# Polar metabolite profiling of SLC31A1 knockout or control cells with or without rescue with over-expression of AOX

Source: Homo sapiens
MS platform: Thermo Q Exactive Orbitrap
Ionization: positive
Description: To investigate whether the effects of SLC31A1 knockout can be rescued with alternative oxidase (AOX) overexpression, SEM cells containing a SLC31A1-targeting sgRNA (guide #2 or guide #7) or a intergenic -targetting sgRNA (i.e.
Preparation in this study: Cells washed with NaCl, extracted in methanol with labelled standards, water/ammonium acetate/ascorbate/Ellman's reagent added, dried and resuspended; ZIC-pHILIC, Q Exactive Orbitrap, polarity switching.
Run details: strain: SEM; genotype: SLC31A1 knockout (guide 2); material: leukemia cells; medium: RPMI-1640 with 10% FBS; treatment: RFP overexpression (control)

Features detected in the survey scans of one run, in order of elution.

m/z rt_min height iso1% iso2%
217.082 10.00 5.7e4 - -
203.066 10.00 5.2e4 - -
241.155 10.00 4.0e4 - -
324.091 10.02 4.0e5 14 -
247.092 10.02 3.4e5 - -
234.108 10.02 2.8e5 - -
325.075 10.02 2.6e5 - -
129.018 10.02 2.5e5 - -
757.081 10.02 2.2e5 - -
265.103 10.02 2.0e5 - -
392.118 10.02 1.9e5 - -
203.103 10.02 1.3e5 - -
141.139 10.02 1.0e5 - -
137.065 10.02 9.4e4 - -
371.059 10.02 7.5e4 - -
365.119 10.02 7.2e4 - -
216.050 10.02 6.6e4 - -
359.108 10.02 6.3e4 - -
398.128 10.02 6.1e4 - -
423.124 10.02 5.1e4 - -
514.120 10.02 5.1e4 - -
287.039 10.02 4.6e4 - -
128.071 10.02 4.3e4 - -
338.108 10.02 3.7e4 - -
306.081 10.05 1.4e5 - -
414.076 10.05 1.2e5 - -
197.045 10.05 7.9e4 - -
595.112 10.05 7.8e4 - -
174.076 10.05 7.5e4 - -
141.066 10.05 6.0e4 - -
234.061 10.05 5.0e4 - -
139.039 10.05 4.0e4 - -
184.008 10.07 1.5e5 - -
658.025 10.07 1.5e5 - -
226.056 10.07 1.5e5 - -
380.117 10.07 1.3e5 - -
88.112 10.07 1.2e5 - -
396.112 10.07 1.0e5 - -
235.092 10.07 7.5e4 - -
425.092 10.07 5.1e4 - -
170.118 10.07 4.0e4 - -
231.011 10.10 3.1e5 - -
244.045 10.10 1.1e5 - -
249.045 10.12 2.2e5 - -
439.019 10.12 1.1e5 - -
164.055 10.12 1.1e5 - -
206.066 10.12 9.4e4 - -
381.042 10.12 8.3e4 - -
388.144 10.12 8.0e4 - -
315.070 10.12 5.3e4 - -
309.092 10.12 4.8e4 - -
447.072 10.15 8.9e4 - -
318.081 10.15 7.7e4 - -
461.015 10.15 6.7e4 - -
349.134 10.15 6.3e4 - -
270.059 10.15 5.8e4 - -
187.071 10.15 5.6e4 - -
259.056 10.15 5.0e4 - -
247.056 10.15 4.9e4 - -
384.112 10.15 4.4e4 - -
140.034 10.15 4.3e4 - -
159.029 10.15 4.0e4 - -
281.099 10.15 3.9e4 - -
175.090 10.15 3.9e4 - -
137.046 10.17 3.6e5 - -
444.134 10.17 2.0e5 - -
358.097 10.17 1.9e5 - -
204.050 10.17 1.5e5 - -
246.061 10.17 1.4e5 - -
277.139 10.17 1.3e5 - -
371.035 10.17 7.5e4 - -
776.077 10.17 4.9e4 - -
264.071 10.20 2.1e5 - -
363.053 10.20 1.9e5 - -
248.124 10.20 1.5e5 - -
236.077 10.20 1.0e5 - -
332.060 10.20 9.4e4 - -
110.060 10.20 3.9e4 - -
297.059 10.20 3.8e4 - -
84.064 10.20 3.5e4 - -
158.045 10.20 3.5e4 - -
401.070 10.22 1.3e5 - -
368.081 10.22 1.2e5 - -
209.003 10.22 9.8e4 - -
335.097 10.22 9.5e4 - -
529.082 10.22 6.6e4 - -
201.051 10.22 4.7e4 - -
203.066 10.22 4.2e4 - -
221.077 10.25 1.9e5 - -
433.094 10.25 1.9e5 - -
262.103 10.25 7.8e4 - -
250.056 10.25 4.1e4 - -
182.078 10.25 4.1e4 - -
314.108 10.27 2.5e5 - -
353.107 10.27 1.1e5 - -
143.154 10.27 1.0e5 - -
390.063 10.27 6.3e4 - -
142.026 10.27 5.6e4 - -
171.186 10.27 4.6e4 - -
284.197 10.27 3.1e4 - -
149.117 10.27 3.1e4 - -
391.086 10.30 3.3e5 21 -
482.114 10.30 7.9e4 - -
172.024 10.30 7.1e4 - -
488.003 10.30 4.8e4 - -
390.102 10.35 1.0e5 - -
346.040 10.35 5.8e4 - -
454.154 10.35 3.7e4 - -
544.151 10.35 3.3e4 - -
314.074 10.37 1.7e5 - -
409.111 10.37 9.5e4 - -
112.050 10.37 7.2e4 - -
267.091 10.37 3.5e4 - -
248.087 10.40 9.1e4 - -
243.026 10.40 8.0e4 - -
304.102 10.40 5.4e4 - -
283.019 10.40 4.9e4 - -
340.122 10.40 4.7e4 - -
300.038 10.40 3.7e4 - -
203.007 10.40 3.6e4 - -
115.050 10.40 3.2e4 - -
339.102 10.42 2.5e5 16 -
408.112 10.42 1.8e5 - -
357.055 10.42 7.8e4 - -
181.097 10.42 5.1e4 - -
210.197 10.42 3.9e4 - -
505.118 10.42 3.9e4 - -
485.053 10.42 3.8e4 - -
369.053 10.45 3.3e5 14 -
386.094 10.45 1.4e5 - -
484.129 10.45 1.3e5 - -
385.087 10.45 7.9e4 - -
385.027 10.45 6.0e4 - -
266.087 10.47 3.0e5 - -
223.075 10.47 2.8e5 - -
345.042 10.47 1.8e5 - -
442.118 10.47 1.7e5 - -
273.072 10.47 1.6e5 - -
431.078 10.47 1.5e5 - -
489.084 10.47 1.1e5 - -
285.071 10.47 9.1e4 - -
440.102 10.47 8.6e4 - -
378.102 10.47 7.6e4 - -
354.102 10.47 6.3e4 - -
618.146 10.47 5.4e4 - -
453.086 10.47 4.8e4 - -
290.146 10.47 4.2e4 - -
393.290 10.47 4.1e4 - -
420.112 10.47 3.7e4 - -
347.058 10.50 4.1e5 - -
523.129 10.50 6.9e4 - -
540.157 10.50 6.1e4 - -
478.062 10.50 5.5e4 - -
430.107 10.50 5.2e4 - -
285.093 10.50 5.2e4 - -
245.027 10.50 4.9e4 - -
232.043 10.50 4.6e4 - -
460.130 10.50 4.6e4 - -
455.120 10.50 4.6e4 - -
387.102 10.50 4.5e4 - -
598.141 10.50 4.4e4 - -
314.087 10.50 3.9e4 - -
150.055 10.50 3.0e4 - -
277.103 10.53 2.9e5 - -
258.110 10.53 2.6e5 - -
370.133 10.53 1.6e5 - -
203.103 10.53 1.5e5 - -
403.097 10.53 4.4e4 - -
227.055 10.55 2.8e5 - -
276.071 10.55 2.4e5 - -
271.045 10.55 1.2e5 - -
415.084 10.55 1.1e5 - -
389.129 10.55 8.1e4 - -
476.114 10.55 7.9e4 - -
363.032 10.55 7.4e4 - -
427.126 10.55 4.5e4 - -
438.121 10.55 4.1e4 - -
152.071 10.55 4.0e4 - -
304.066 10.58 4.1e5 17 -
261.072 10.58 3.0e5 - -
318.092 10.58 2.4e5 - -
289.054 10.58 2.1e5 - -
274.056 10.58 2.0e5 - -
184.049 10.58 1.8e5 - -
424.108 10.58 1.4e5 - -
301.053 10.58 1.4e5 - -
373.075 10.58 1.3e5 - -
389.069 10.58 1.1e5 - -
407.081 10.58 1.1e5 - -
307.077 10.58 9.4e4 - -
348.091 10.58 8.7e4 - -
287.039 10.58 8.2e4 - -
361.076 10.58 8.0e4 - -
360.054 10.58 6.6e4 - -
209.077 10.58 6.2e4 - -
350.107 10.58 5.9e4 - -
211.024 10.58 4.5e4 - -
360.092 10.58 4.2e4 - -
399.103 10.58 3.8e4 - -
243.061 10.58 3.8e4 - -
310.113 10.58 3.8e4 - -
367.097 10.60 2.2e5 16 -
171.005 10.60 1.8e5 - -
167.034 10.60 1.7e5 - -
259.045 10.60 1.6e5 - -
312.092 10.60 1.5e5 - -
200.056 10.60 1.1e5 - -
282.082 10.60 1.1e5 - -
182.045 10.60 9.3e4 - -
383.117 10.60 8.6e4 - -
168.011 10.60 8.5e4 - -
286.055 10.60 8.4e4 - -
139.039 10.60 6.8e4 - -
444.100 10.60 6.4e4 - -
423.124 10.60 5.9e4 - -
388.086 10.60 5.5e4 - -
517.131 10.60 5.1e4 - -
320.097 10.60 5.1e4 - -
333.081 10.60 4.9e4 - -
259.056 10.60 4.7e4 - -
496.111 10.60 4.6e4 - -
431.092 10.60 4.6e4 - -
362.069 10.60 4.5e4 - -
359.059 10.60 4.2e4 - -
193.013 10.60 4.1e4 - -
294.118 10.60 4.0e4 - -
241.155 10.60 3.4e4 - -
338.071 10.63 2.8e5 - -
350.071 10.63 2.7e5 - -
305.049 10.63 2.5e5 - -
426.123 10.63 2.4e5 - -
261.061 10.63 2.2e5 - -
448.119 10.63 1.9e5 24 -
447.018 10.63 1.8e5 - -
365.105 10.63 1.4e5 - -
265.055 10.63 1.2e5 - -
213.040 10.63 1.2e5 - -
331.077 10.63 1.1e5 - -
225.039 10.63 8.9e4 - -
345.081 10.63 8.2e4 - -
214.091 10.63 8.2e4 - -
300.092 10.63 7.7e4 - -
200.041 10.63 7.1e4 - -
421.108 10.63 7.0e4 - -
377.070 10.63 6.4e4 - -
241.067 10.63 6.0e4 - -
316.065 10.63 6.0e4 - -
137.023 10.63 5.7e4 - -
355.065 10.63 5.1e4 - -
313.052 10.63 4.6e4 - -
351.009 10.63 3.7e4 - -
140.034 10.63 3.7e4 - -
275.040 10.65 3.9e5 12 -
411.112 10.65 3.3e5 - -
219.050 10.65 2.9e5 - -
319.063 10.65 2.1e5 - -
441.066 10.65 1.3e5 - -
201.040 10.65 1.2e5 - -
243.050 10.65 1.2e5 - -
245.065 10.65 1.1e5 - -
334.076 10.65 1.1e5 - -
458.022 10.65 9.1e4 - -
205.082 10.65 8.7e4 - -
185.045 10.65 8.6e4 - -
310.076 10.65 8.5e4 - -
476.033 10.65 8.3e4 - -
379.086 10.65 7.3e4 - -
173.044 10.65 6.5e4 - -
195.029 10.65 6.2e4 - -
486.125 10.65 5.9e4 - -
190.035 10.65 5.8e4 - -
299.037 10.65 5.7e4 - -
396.093 10.65 5.5e4 - -
327.070 10.65 5.2e4 - -
398.072 10.65 5.2e4 - -
321.081 10.65 5.0e4 - -
247.045 10.65 4.6e4 - -
215.066 10.65 4.2e4 - -
446.021 10.65 4.2e4 - -
229.034 10.65 4.1e4 - -
170.045 10.65 4.0e4 - -
309.092 10.65 3.4e4 - -
464.138 10.65 3.3e4 - -
273.037 10.68 3.5e5 - -
279.071 10.68 1.5e5 - -
277.055 10.68 1.5e5 - -
313.066 10.68 1.3e5 - -
349.087 10.68 1.3e5 - -
246.985 10.68 9.5e4 - -
175.071 10.68 6.6e4 - -
303.070 10.68 6.2e4 - -
171.029 10.68 5.9e4 - -
291.047 10.68 5.0e4 - -
426.068 10.68 5.0e4 - -
506.112 10.68 4.2e4 - -
146.045 10.68 3.8e4 - -
98.096 10.68 3.4e4 - -
363.092 10.70 2.2e5 - -
258.061 10.70 1.8e5 - -
128.034 10.70 1.8e5 - -
231.050 10.70 1.1e5 - -
346.123 10.70 9.2e4 - -
418.097 10.70 6.9e4 - -
313.029 10.70 6.8e4 - -
428.073 10.70 5.5e4 - -
351.031 10.70 4.4e4 - -
209.044 10.70 4.4e4 - -
343.064 10.70 4.2e4 - -
330.102 10.73 4.1e5 13 -
141.018 10.73 2.8e5 - -
295.065 10.73 2.6e5 - -
358.134 10.73 6.6e4 - -
389.081 10.73 6.6e4 - -
464.101 10.73 6.4e4 - -
127.039 10.73 5.9e4 - -
170.118 10.73 4.2e4 - -
387.064 10.75 1.8e5 - -
589.043 10.75 1.7e5 - -
155.082 10.75 7.7e4 - -
317.060 10.75 7.5e4 - -
567.060 10.75 6.3e4 - -
387.033 10.75 5.9e4 - -
746.095 10.75 5.4e4 - -
458.130 10.75 4.1e4 - -
381.082 10.78 2.0e5 - -
155.034 10.78 1.2e5 - -
405.113 10.78 7.7e4 - -
447.074 10.78 7.6e4 - -
180.050 10.78 5.8e4 - -
508.002 10.80 2.6e5 13 -
286.076 10.80 4.5e4 - -
737.991 10.80 4.3e4 - -
291.032 10.80 3.8e4 - -
97.028 10.83 1.8e5 - -
463.107 10.83 1.1e5 - -
391.043 10.83 9.2e4 - -
97.027 10.83 8.8e4 - -
570.997 10.83 6.6e4 - -
207.061 10.83 3.6e4 - -
127.050 10.83 3.4e4 - -
135.102 10.83 2.7e4 - -
280.066 10.85 1.5e5 - -
468.004 10.85 1.3e5 - -
485.053 10.85 8.7e4 - -
634.997 10.85 8.2e4 - -
809.006 10.85 8.1e4 - -
529.971 10.85 7.3e4 - -
311.108 10.85 5.7e4 - -
176.038 10.85 5.5e4 - -
399.103 10.85 4.8e4 - -
404.059 10.85 4.2e4 - -
830.990 10.85 4.1e4 - -
464.975 10.85 3.3e4 - -
228.232 10.85 3.2e4 - -
240.142 10.85 2.8e4 - -
463.071 10.88 2.3e5 20 -
480.098 10.88 9.9e4 - -
448.972 10.88 4.9e4 - -
442.964 10.88 4.7e4 - -
426.090 10.88 3.9e4 - -
292.066 10.90 7.9e4 - -
363.067 10.90 7.0e4 - -
159.040 10.93 2.6e5 - -
386.046 10.93 1.6e5 - -
359.069 10.93 1.1e5 - -
88.039 10.93 1.0e5 - -
164.056 10.93 9.7e4 - -
768.060 10.93 8.1e4 - -
334.087 10.93 5.6e4 - -
538.084 10.93 5.1e4 - -
260.197 10.93 5.1e4 - -
353.093 10.93 4.3e4 - -
110.060 10.93 3.5e4 - -
247.056 10.95 1.8e5 - -
381.102 10.95 8.0e4 - -
277.066 10.95 3.4e4 - -
177.066 10.95 3.2e4 - -
147.055 10.95 2.8e4 - -
249.108 10.98 3.8e5 - -
231.098 10.98 3.2e5 - -
303.047 10.98 2.6e5 - -
247.093 10.98 2.4e5 - -
343.039 10.98 4.7e4 - -
133.061 10.98 4.5e4 - -
321.057 10.98 4.5e4 - -
206.114 10.98 4.0e4 - -
172.061 10.98 3.8e4 - -
152.071 10.98 3.3e4 - -
475.068 11.01 2.3e5 17 -
524.124 11.01 1.8e5 27 -
333.043 11.01 1.3e5 - -
370.096 11.01 1.0e5 - -
319.113 11.01 6.4e4 - -
375.113 11.03 1.5e5 - -
229.046 11.03 1.3e5 - -
435.075 11.03 1.2e5 - -
452.103 11.03 9.4e4 - -
498.145 11.03 6.2e4 - -
538.141 11.03 4.7e4 - -
463.089 11.03 4.1e4 - -
